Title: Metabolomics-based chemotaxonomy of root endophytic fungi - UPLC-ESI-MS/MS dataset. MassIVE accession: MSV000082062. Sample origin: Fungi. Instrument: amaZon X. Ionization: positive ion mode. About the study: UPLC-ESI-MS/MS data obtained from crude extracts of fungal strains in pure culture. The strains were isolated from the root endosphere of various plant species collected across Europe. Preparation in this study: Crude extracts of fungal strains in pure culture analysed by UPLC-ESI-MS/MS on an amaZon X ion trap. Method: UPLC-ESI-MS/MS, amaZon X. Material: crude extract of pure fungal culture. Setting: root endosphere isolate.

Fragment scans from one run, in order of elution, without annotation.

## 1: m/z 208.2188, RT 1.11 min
(120.084 9)
(129.066 14)
(130.015 4)
(132.935 12)
(133.119 14)
(136.959 5)
(146.959 8)
(147.902 26)
(148.091 14)
(158.094 11)
(161.052 5)
(162.053 4)
(163.054 5)
(176.014 100)
(178.073 5)
(188.111 9)
(189.106 30)
(191.008 18)

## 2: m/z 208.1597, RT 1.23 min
(103.044 11)
(134.051 19)
(135.052 8)
(147.053 16)
(147.842 13)
(148.063 57)
(149.106 10)
(158.073 24)
(158.928 14)
(161.035 10)
(175.998 100)
(176.177 17)
(179.072 12)
(180.118 13)
(188.064 18)
(188.879 17)
(189.144 14)
(189.804 10)

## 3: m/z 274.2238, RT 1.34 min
(189.045 3)
(242.022 100)
(243.043 12)
(256.073 17)

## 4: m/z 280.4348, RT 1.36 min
(159.051 8)
(161.020 9)
(163.018 9)
(176.050 9)
(177.078 17)
(178.055 8)
(179.026 19)
(187.087 12)
(189.100 9)
(192.000 7)
(202.061 16)
(205.050 19)
(207.046 6)
(208.050 100)
(209.057 6)
(220.031 8)
(252.187 6)
(262.045 12)

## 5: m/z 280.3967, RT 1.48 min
(135.064 5)
(158.058 5)
(159.079 9)
(161.132 9)
(176.052 7)
(177.020 13)
(179.061 18)
(187.071 10)
(189.089 6)
(192.030 10)
(201.997 11)
(205.048 16)
(207.108 5)
(208.038 100)
(220.060 13)
(243.031 6)
(261.164 7)
(262.050 11)

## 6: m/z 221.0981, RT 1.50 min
(111.091 38)
(137.084 15)
(145.049 59)
(147.063 14)
(159.022 9)
(159.920 11)
(162.115 14)
(173.021 11)
(173.870 9)
(176.959 23)
(179.147 35)
(188.066 9)
(190.115 12)
(190.993 66)
(201.241 19)
(202.004 100)
(203.053 11)
(216.934 11)

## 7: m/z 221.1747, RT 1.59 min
(111.046 99)
(119.111 23)
(121.084 20)
(129.084 23)
(131.054 13)
(136.053 38)
(137.116 30)
(155.053 18)
(160.985 49)
(163.116 34)
(165.021 42)
(171.116 18)
(175.178 32)
(176.866 25)
(188.084 44)
(201.175 24)
(202.044 100)
(202.990 27)

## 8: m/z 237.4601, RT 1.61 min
(145.050 4)
(147.027 5)
(150.949 2)
(153.078 4)
(154.021 2)
(162.950 3)
(164.970 3)
(171.022 3)
(173.084 3)
(186.991 4)
(191.025 13)
(193.008 24)
(195.016 8)
(206.022 4)
(208.063 7)
(217.161 3)
(218.999 100)
(219.959 4)

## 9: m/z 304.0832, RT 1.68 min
(138.991 19)
(185.006 22)
(224.085 23)
(230.004 30)
(232.097 29)
(238.101 44)
(256.059 44)
(269.065 19)
(273.041 41)
(274.070 100)
(274.812 44)
(276.882 29)
(280.825 51)
(284.051 28)
(285.002 32)
(285.332 44)
(286.068 53)
(287.015 27)

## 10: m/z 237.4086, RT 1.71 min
(118.086 6)
(135.088 3)
(146.898 3)
(152.993 19)
(176.058 6)
(179.115 2)
(189.042 4)
(190.973 17)
(192.989 20)
(201.181 3)
(205.045 3)
(207.027 4)
(216.869 6)
(217.257 6)
(218.077 6)
(218.993 100)
(219.258 10)
(232.960 3)

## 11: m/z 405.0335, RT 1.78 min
(245.973 2)
(296.061 100)
(297.086 14)
(369.063 2)
(381.095 3)
(385.190 5)
(387.111 16)
(388.092 5)

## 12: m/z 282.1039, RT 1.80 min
(137.044 25)
(161.099 28)
(163.059 24)
(176.103 16)
(176.972 14)
(187.032 19)
(192.051 13)
(193.014 16)
(205.100 24)
(208.064 76)
(236.945 15)
(245.094 15)
(247.161 54)
(248.042 36)
(262.045 24)
(263.129 32)
(264.046 100)
(265.183 43)

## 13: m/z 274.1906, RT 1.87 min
(109.132 10)
(132.114 14)
(143.959 23)
(185.084 8)
(189.022 8)
(202.116 8)
(226.027 11)
(227.044 9)
(227.988 9)
(228.944 16)
(241.961 100)
(242.123 22)
(245.126 28)
(248.272 10)
(250.063 9)
(254.306 14)
(255.137 33)
(256.074 42)

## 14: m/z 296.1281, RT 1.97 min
(177.040 9)
(192.086 3)
(193.045 5)
(194.059 3)
(218.077 4)
(228.004 3)
(233.070 4)
(245.993 15)
(247.067 3)
(249.111 2)
(259.105 2)
(260.999 7)
(264.042 100)
(265.064 7)
(275.954 3)
(277.132 3)
(278.079 63)
(279.023 5)

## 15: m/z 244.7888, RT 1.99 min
(120.100 38)
(172.022 17)
(173.035 21)
(183.178 13)
(184.960 11)
(186.169 34)
(187.228 13)
(197.078 11)
(198.976 25)
(201.018 21)
(209.126 19)
(215.099 100)
(216.078 34)
(217.080 47)
(221.773 14)
(225.052 48)
(226.153 17)
(227.004 19)

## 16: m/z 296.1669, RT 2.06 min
(102.036 3)
(177.054 4)
(188.984 2)
(193.024 4)
(194.098 4)
(203.032 5)
(218.020 6)
(232.086 2)
(233.026 6)
(246.037 13)
(246.999 3)
(253.156 2)
(261.030 3)
(264.030 100)
(265.050 7)
(276.069 3)
(278.026 57)
(279.063 6)

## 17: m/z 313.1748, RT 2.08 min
(109.105 76)
(133.022 20)
(189.209 19)
(191.106 44)
(258.115 24)
(266.971 35)
(268.022 38)
(271.804 24)
(275.053 20)
(280.006 59)
(283.051 23)
(291.103 36)
(292.939 35)
(294.009 100)
(294.899 39)
(295.117 41)
(295.332 26)
(297.127 35)

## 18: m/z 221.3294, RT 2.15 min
(109.113 15)
(110.989 14)
(121.110 14)
(131.115 47)
(149.083 13)
(158.959 27)
(161.115 13)
(163.177 14)
(165.068 48)
(175.080 100)
(176.999 29)
(177.934 50)
(179.865 25)
(183.053 20)
(193.021 16)
(201.983 23)
(202.991 20)
(205.959 43)

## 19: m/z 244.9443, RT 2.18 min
(120.092 34)
(151.991 11)
(182.944 6)
(186.240 57)
(197.060 8)
(199.012 15)
(201.023 18)
(209.084 27)
(215.131 100)
(216.013 13)
(216.247 10)
(217.042 52)
(223.890 8)
(224.981 24)
(225.250 17)
(226.130 17)
(227.016 25)
(232.022 7)

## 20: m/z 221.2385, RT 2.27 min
(111.078 82)
(125.049 69)
(136.876 46)
(147.991 21)
(149.106 52)
(151.100 60)
(159.116 22)
(160.897 24)
(173.209 89)
(176.115 68)
(177.084 51)
(190.880 48)
(192.960 45)
(193.928 22)
(195.959 63)
(200.959 60)
(201.990 52)
(203.079 100)

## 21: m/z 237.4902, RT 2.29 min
(118.046 8)
(121.096 3)
(153.111 18)
(158.053 2)
(167.108 3)
(191.012 18)
(193.020 23)
(194.951 4)
(200.022 3)
(201.050 5)
(207.959 3)
(209.213 3)
(209.897 3)
(214.991 9)
(218.045 8)
(219.041 100)
(219.998 5)
(235.831 3)

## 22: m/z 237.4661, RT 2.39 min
(108.039 5)
(117.994 3)
(123.116 3)
(137.101 5)
(153.047 22)
(153.926 6)
(163.088 9)
(165.184 11)
(174.960 3)
(177.959 3)
(190.150 3)
(191.043 10)
(193.002 26)
(194.014 3)
(201.022 7)
(218.077 16)
(219.028 100)
(235.897 4)

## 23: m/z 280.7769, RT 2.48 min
(135.102 19)
(159.074 53)
(161.023 23)
(163.049 43)
(164.044 21)
(176.105 20)
(177.059 68)
(178.051 31)
(179.043 92)
(187.056 71)
(188.016 20)
(190.991 32)
(202.065 100)
(204.064 26)
(205.025 83)
(208.036 61)
(220.068 50)
(249.017 21)

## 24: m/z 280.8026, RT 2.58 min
(145.032 18)
(159.072 33)
(161.055 35)
(163.039 25)
(177.055 61)
(178.095 27)
(179.050 100)
(187.037 48)
(190.962 20)
(192.013 19)
(202.039 56)
(204.075 17)
(205.067 60)
(208.057 62)
(220.055 37)
(248.024 23)
(262.074 16)
(263.106 18)

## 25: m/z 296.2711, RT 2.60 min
(177.011 14)
(180.059 4)
(193.024 8)
(194.045 11)
(202.917 4)
(210.084 5)
(218.021 6)
(223.899 4)
(246.048 37)
(248.772 4)
(259.096 7)
(261.095 10)
(264.006 100)
(265.004 15)
(277.070 4)
(278.059 69)
(279.079 20)
(279.801 5)

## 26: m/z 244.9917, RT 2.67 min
(120.096 16)
(161.118 8)
(173.049 11)
(175.084 5)
(183.052 9)
(186.170 12)
(190.960 5)
(197.142 8)
(199.073 5)
(200.984 6)
(209.075 17)
(215.111 100)
(216.127 12)
(217.090 19)
(225.036 21)
(225.959 4)
(227.113 28)
(242.931 4)

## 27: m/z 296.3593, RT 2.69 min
(120.043 6)
(125.022 7)
(133.004 9)
(237.054 8)
(246.053 25)
(247.034 14)
(249.186 6)
(253.099 6)
(254.892 8)
(260.824 6)
(262.076 6)
(264.047 100)
(265.012 8)
(266.936 16)
(277.108 6)
(278.037 57)
(279.030 23)
(279.213 18)

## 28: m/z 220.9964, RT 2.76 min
(107.022 11)
(109.988 11)
(111.023 100)
(133.022 12)
(148.991 11)
(161.116 13)
(163.984 55)
(164.928 15)
(173.104 30)
(177.107 19)
(179.022 15)
(191.024 28)
(192.022 22)
(193.094 31)
(201.115 29)
(202.022 21)
(203.107 39)
(204.116 23)

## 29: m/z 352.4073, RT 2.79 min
(158.970 18)
(176.120 19)
(178.020 26)
(189.155 20)
(202.015 33)
(204.062 29)
(205.026 48)
(206.983 17)
(208.051 57)
(248.068 100)
(248.922 18)
(285.021 36)
(305.852 22)
(320.111 21)
(321.046 23)
(323.139 42)
(334.061 72)
(337.970 20)

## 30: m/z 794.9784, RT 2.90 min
(459.014 3)
(478.029 2)
(502.013 9)
(505.040 3)
(513.049 3)
(514.926 2)
(519.027 3)
(520.026 8)
(529.979 16)
(531.018 4)
(546.023 8)
(546.973 3)
(547.977 100)
(549.006 17)
(570.018 2)
(571.102 2)
(632.720 2)

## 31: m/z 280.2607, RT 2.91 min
(159.076 17)
(161.095 28)
(163.082 18)
(176.094 18)
(177.053 28)
(178.048 20)
(179.068 24)
(186.095 17)
(187.067 60)
(188.058 11)
(202.058 35)
(205.057 52)
(208.038 100)
(209.030 9)
(220.079 10)
(231.070 10)
(248.047 15)
(249.044 9)

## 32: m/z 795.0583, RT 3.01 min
(438.068 3)
(477.080 3)
(477.907 3)
(479.074 3)
(501.966 4)
(503.011 3)
(518.987 3)
(520.017 7)
(521.010 3)
(530.000 21)
(530.974 5)
(546.055 8)
(547.038 4)
(548.000 100)
(548.980 23)
(568.173 3)
(632.605 3)
(632.989 3)

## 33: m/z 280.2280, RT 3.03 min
(131.098 9)
(159.088 22)
(161.076 29)
(163.062 19)
(176.081 11)
(177.083 29)
(178.062 15)
(179.057 22)
(186.083 13)
(187.068 58)
(188.055 8)
(202.061 38)
(205.057 43)
(208.079 100)
(209.029 9)
(220.029 12)
(248.025 18)
(262.056 11)

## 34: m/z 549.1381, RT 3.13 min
(411.017 6)
(438.024 53)
(439.009 100)
(440.021 30)
(441.030 4)
(451.036 5)
(474.108 5)
(478.025 5)
(503.029 11)
(503.955 4)
(506.068 4)
(514.022 5)
(520.051 5)
(521.009 16)
(522.089 5)
(529.986 10)
(531.035 45)
(531.978 22)

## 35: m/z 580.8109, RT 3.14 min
(272.044 17)
(273.090 2)
(300.100 2)
(302.027 100)
(303.049 19)
(358.002 2)
(439.048 3)
(439.483 4)
(452.071 2)
(458.925 2)
(461.986 2)
(478.123 2)
(487.006 2)
(503.927 2)
(546.025 2)
(548.066 4)
(548.990 10)
(561.062 2)

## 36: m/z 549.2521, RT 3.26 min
(438.035 43)
(439.021 100)
(440.019 19)
(474.166 6)
(474.900 5)
(475.424 5)
(476.057 5)
(477.044 5)
(491.970 6)
(512.977 8)
(514.008 8)
(516.079 8)
(517.030 11)
(521.036 13)
(529.986 18)
(531.009 41)
(532.001 22)
(533.076 6)

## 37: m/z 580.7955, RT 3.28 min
(272.050 13)
(302.047 100)
(303.034 20)
(335.129 11)
(452.005 14)
(486.998 9)
(516.094 8)
(531.004 8)
(543.049 8)
(544.896 6)
(546.975 9)
(548.029 20)
(548.986 16)
(550.053 7)
(553.898 7)
(560.948 8)
(562.107 15)
(563.101 7)

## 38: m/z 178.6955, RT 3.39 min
(107.115 11)
(121.022 45)
(123.084 13)
(131.046 100)
(132.054 59)
(148.968 92)
(149.123 65)
(158.897 43)
(159.116 33)
(176.897 27)

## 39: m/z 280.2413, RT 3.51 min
(131.064 19)
(159.045 34)
(161.071 44)
(163.074 28)
(176.073 20)
(177.054 63)
(178.056 44)
(179.046 86)
(186.088 16)
(187.060 78)
(191.009 28)
(192.063 17)
(202.029 62)
(205.040 85)
(208.053 100)
(220.060 32)
(248.033 27)
(249.070 24)

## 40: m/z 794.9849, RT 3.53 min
(460.971 3)
(473.965 3)
(478.167 3)
(486.980 7)
(502.003 3)
(502.997 4)
(505.045 3)
(518.987 3)
(520.102 9)
(529.979 18)
(531.006 6)
(546.003 8)
(547.994 100)
(548.980 24)
(568.211 3)
(568.899 4)
(570.876 4)
(632.487 3)

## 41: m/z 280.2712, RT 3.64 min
(159.082 36)
(161.059 43)
(163.079 19)
(176.068 18)
(177.056 42)
(178.078 20)
(179.055 57)
(187.056 55)
(191.014 20)
(202.069 63)
(204.107 19)
(205.073 56)
(208.076 100)
(220.043 23)
(231.069 23)
(234.116 16)
(248.000 20)
(262.039 17)

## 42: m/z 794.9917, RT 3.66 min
(454.142 65)
(511.989 50)
(529.960 34)
(544.133 39)
(546.036 58)
(547.961 100)
(548.144 35)
(548.933 35)
(582.991 49)
(584.055 51)
(584.985 50)
(594.397 42)
(603.012 35)
(703.242 37)
(731.327 41)
(758.010 63)
(774.920 46)
(775.764 37)

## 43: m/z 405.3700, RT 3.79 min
(246.025 2)
(264.044 3)
(296.094 23)
(297.089 2)
(373.094 100)
(374.082 19)
(375.091 2)

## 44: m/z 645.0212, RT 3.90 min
(212.967 2)
(228.025 2)
(254.019 12)
(255.022 3)
(270.037 4)
(271.046 5)
(272.010 24)
(302.027 26)
(332.147 2)
(333.257 4)
(334.055 100)
(335.046 14)
(550.081 3)

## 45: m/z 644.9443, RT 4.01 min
(213.019 3)
(228.116 3)
(254.008 4)
(271.027 3)
(272.003 24)
(302.048 26)
(303.013 3)
(332.087 5)
(333.081 7)
(334.049 100)
(335.065 21)
(555.989 3)
(608.063 3)
(612.958 2)
(614.025 3)
(625.376 3)
(626.753 2)
(628.213 3)

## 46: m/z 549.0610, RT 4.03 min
(414.179 20)
(415.194 24)
(437.980 75)
(439.046 100)
(440.097 20)
(475.996 21)
(485.129 28)
(488.045 19)
(502.973 35)
(511.906 26)
(513.165 20)
(520.991 22)
(529.065 22)
(530.078 58)
(531.143 74)
(531.956 50)
(532.220 37)
(532.922 29)

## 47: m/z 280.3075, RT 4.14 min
(131.067 14)
(159.109 29)
(161.052 97)
(162.060 16)
(163.082 24)
(177.065 48)
(178.059 29)
(179.055 73)
(187.055 43)
(191.039 17)
(192.056 100)
(202.043 55)
(203.079 22)
(205.044 65)
(208.083 47)
(220.076 29)
(252.079 14)
(262.056 37)

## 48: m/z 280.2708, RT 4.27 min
(133.051 5)
(148.057 9)
(158.046 3)
(161.060 18)
(176.072 16)
(177.066 5)
(178.078 2)
(179.068 6)
(187.076 3)
(192.114 3)
(202.039 3)
(208.061 100)
(209.088 9)
(215.031 2)
(220.025 2)
(234.033 2)
(262.049 5)
(263.023 3)

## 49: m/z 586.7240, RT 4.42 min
(305.023 100)
(306.019 16)
(343.007 6)
(362.974 5)
(540.024 5)
(550.024 6)
(551.045 13)
(551.991 8)
(553.065 6)
(554.007 5)
(554.344 5)
(556.027 6)
(567.026 10)
(567.226 6)
(567.964 7)
(568.961 8)
(569.189 8)
(570.140 13)

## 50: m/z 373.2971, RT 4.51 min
(225.158 27)
(245.987 15)
(253.118 100)
(253.920 16)
(259.960 14)
(266.993 16)
(270.033 37)
(308.113 23)
(314.043 44)
(326.044 23)
(336.090 15)
(337.135 22)
(338.044 34)
(345.146 70)
(354.143 33)
(355.199 84)
(356.019 26)
(356.206 24)

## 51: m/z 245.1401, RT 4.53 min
(120.045 46)
(125.115 13)
(131.094 10)
(157.036 15)
(159.115 23)
(161.059 11)
(172.160 9)
(173.007 42)
(186.188 23)
(199.040 29)
(201.040 30)
(203.082 14)
(215.057 49)
(216.068 24)
(217.072 100)
(225.112 21)
(226.085 15)
(227.019 78)

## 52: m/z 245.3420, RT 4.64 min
(120.119 63)
(156.990 12)
(173.068 54)
(183.974 12)
(185.125 13)
(186.241 56)
(197.084 23)
(199.106 25)
(200.094 13)
(200.930 10)
(201.121 11)
(203.144 14)
(208.159 17)
(215.115 100)
(217.103 71)
(225.053 30)
(226.075 33)
(227.060 44)

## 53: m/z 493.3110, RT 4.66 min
(231.024 29)
(258.993 16)
(330.116 5)
(358.090 100)
(359.081 16)
(376.076 16)
(404.047 14)
(451.991 5)
(456.175 6)
(457.037 9)
(460.125 8)
(461.181 6)
(462.143 7)
(464.105 8)
(474.136 26)
(475.166 46)
(476.116 35)
(477.011 5)

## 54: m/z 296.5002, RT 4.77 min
(133.112 2)
(177.019 11)
(192.052 4)
(218.011 3)
(219.069 5)
(220.081 4)
(221.010 2)
(233.044 3)
(234.114 19)
(235.096 3)
(246.014 6)
(247.051 10)
(251.063 4)
(260.066 14)
(261.044 17)
(265.005 32)
(278.046 8)
(279.043 100)

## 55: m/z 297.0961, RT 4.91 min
(177.062 7)
(219.043 4)
(233.080 3)
(247.022 9)
(251.081 4)
(261.035 14)
(265.041 35)
(266.018 6)
(279.039 100)
(280.072 9)

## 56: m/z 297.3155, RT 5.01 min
(177.028 6)
(219.088 4)
(233.053 5)
(247.006 8)
(251.039 3)
(261.040 12)
(265.033 46)
(265.998 5)
(279.019 100)
(280.036 11)

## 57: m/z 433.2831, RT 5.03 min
(137.182 2)
(195.141 47)
(196.120 4)
(223.115 100)
(224.135 11)
(251.071 42)
(252.099 6)
(269.139 4)
(397.139 9)
(398.156 3)
(413.110 2)
(414.139 6)
(415.108 22)
(416.125 3)

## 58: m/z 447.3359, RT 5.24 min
(181.197 4)
(209.165 30)
(210.122 4)
(237.114 100)
(238.122 13)
(265.084 26)
(266.107 6)
(411.229 8)
(427.197 2)
(428.112 4)
(429.148 23)
(430.195 4)
(437.252 3)

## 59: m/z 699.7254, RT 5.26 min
(346.200 31)
(371.989 26)
(422.083 28)
(430.071 68)
(431.068 33)
(448.013 33)
(538.022 35)
(556.358 27)
(596.997 29)
(636.058 53)
(640.982 25)
(662.001 62)
(663.131 45)
(679.867 60)
(680.156 77)
(681.172 100)
(681.830 98)
(682.196 55)

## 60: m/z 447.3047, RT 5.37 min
(181.101 8)
(209.132 22)
(210.020 5)
(237.167 100)
(238.113 22)
(265.100 17)
(266.092 5)
(318.126 5)
(335.068 9)
(356.077 6)
(410.138 18)
(411.153 11)
(415.112 5)
(419.229 7)
(428.134 34)
(429.158 44)
(430.154 19)
(430.996 8)

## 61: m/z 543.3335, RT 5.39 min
(253.062 5)
(338.117 19)
(339.117 2)
(340.123 2)
(398.089 100)
(399.110 18)
(486.083 3)
(526.119 4)

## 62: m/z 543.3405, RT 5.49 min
(168.036 5)
(253.040 11)
(266.084 3)
(338.082 13)
(398.091 100)
(399.067 19)
(400.046 3)
(483.153 12)
(484.080 4)
(513.137 2)
(524.054 3)
(526.127 3)
(527.190 3)

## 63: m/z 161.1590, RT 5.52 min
(114.924 100)
(133.178 45)
(143.079 26)

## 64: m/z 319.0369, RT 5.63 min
(231.047 22)
(239.111 11)
(249.133 10)
(257.091 24)
(257.248 11)
(258.166 25)
(259.159 11)
(260.064 11)
(271.121 22)
(271.941 10)
(273.125 19)
(276.228 10)
(283.036 14)
(287.034 64)
(287.921 10)
(299.091 100)
(300.136 22)
(301.066 44)

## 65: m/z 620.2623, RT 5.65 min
(342.110 12)
(371.081 11)
(372.188 21)
(457.126 13)
(482.153 22)
(501.954 20)
(557.145 15)
(559.159 11)
(560.070 14)
(583.119 14)
(584.082 22)
(586.923 12)
(589.001 16)
(591.011 13)
(591.232 12)
(601.146 100)
(602.152 74)
(603.131 44)

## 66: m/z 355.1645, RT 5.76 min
(159.015 3)
(160.006 4)
(301.029 6)
(308.094 2)
(319.072 51)
(320.096 13)
(335.095 4)
(336.100 4)
(337.049 100)
(338.135 22)

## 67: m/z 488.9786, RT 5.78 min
(209.142 30)
(237.131 69)
(265.117 13)
(353.114 12)
(355.165 9)
(415.206 11)
(426.106 9)
(443.086 8)
(444.024 12)
(451.103 17)
(452.160 13)
(453.179 47)
(454.184 12)
(459.210 19)
(469.166 64)
(470.204 44)
(471.179 100)
(472.162 32)

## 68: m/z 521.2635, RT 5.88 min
(358.085 15)
(359.114 5)
(443.113 3)
(444.155 3)
(475.211 5)
(484.978 2)
(502.089 3)
(502.286 3)
(503.131 100)
(504.118 21)

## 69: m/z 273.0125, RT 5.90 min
(171.053 3)
(179.073 3)
(203.129 3)
(211.078 7)
(213.034 4)
(215.095 15)
(216.976 9)
(225.074 8)
(226.109 7)
(227.020 4)
(231.016 26)
(232.100 4)
(242.934 4)
(243.124 6)
(245.017 100)
(246.013 4)
(253.107 41)
(254.103 9)

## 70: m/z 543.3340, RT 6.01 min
(253.075 11)
(281.009 4)
(338.036 9)
(398.066 100)
(399.064 12)
(400.072 4)
(439.078 4)
(461.010 4)
(481.074 4)
(482.111 4)
(482.979 8)
(483.227 4)
(499.082 7)
(506.148 4)
(524.107 12)
(525.098 18)
(526.073 16)
(527.091 8)

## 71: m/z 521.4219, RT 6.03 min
(259.010 21)
(285.074 8)
(358.160 16)
(359.092 8)
(410.210 6)
(457.030 6)
(460.172 7)
(464.044 6)
(474.075 6)
(475.184 8)
(476.076 6)
(484.113 7)
(489.985 7)
(492.072 6)
(502.139 28)
(503.096 100)
(504.099 29)
(505.139 10)

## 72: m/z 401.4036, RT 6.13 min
(189.144 10)
(199.130 9)
(201.176 9)
(213.173 10)
(217.111 10)
(229.138 6)
(235.117 9)
(263.186 6)
(325.141 9)
(337.203 12)
(347.201 6)
(354.161 7)
(355.196 9)
(365.206 51)
(366.212 17)
(382.177 7)
(383.234 100)
(384.223 20)

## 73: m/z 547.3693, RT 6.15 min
(207.950 3)
(232.947 10)
(234.980 3)
(292.949 6)
(294.960 5)
(299.957 3)
(302.030 3)
(360.018 19)
(361.096 4)
(362.009 13)
(420.031 100)
(421.016 17)
(422.011 42)
(460.055 13)
(462.050 4)
(528.097 4)
(529.197 3)
(530.121 4)

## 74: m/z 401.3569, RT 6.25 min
(201.151 8)
(213.111 9)
(229.036 7)
(235.098 8)
(245.132 7)
(253.171 9)
(271.107 10)
(299.137 7)
(323.133 7)
(337.210 22)
(347.182 17)
(353.214 10)
(365.206 49)
(366.168 13)
(373.109 10)
(382.257 22)
(383.210 100)
(384.173 31)
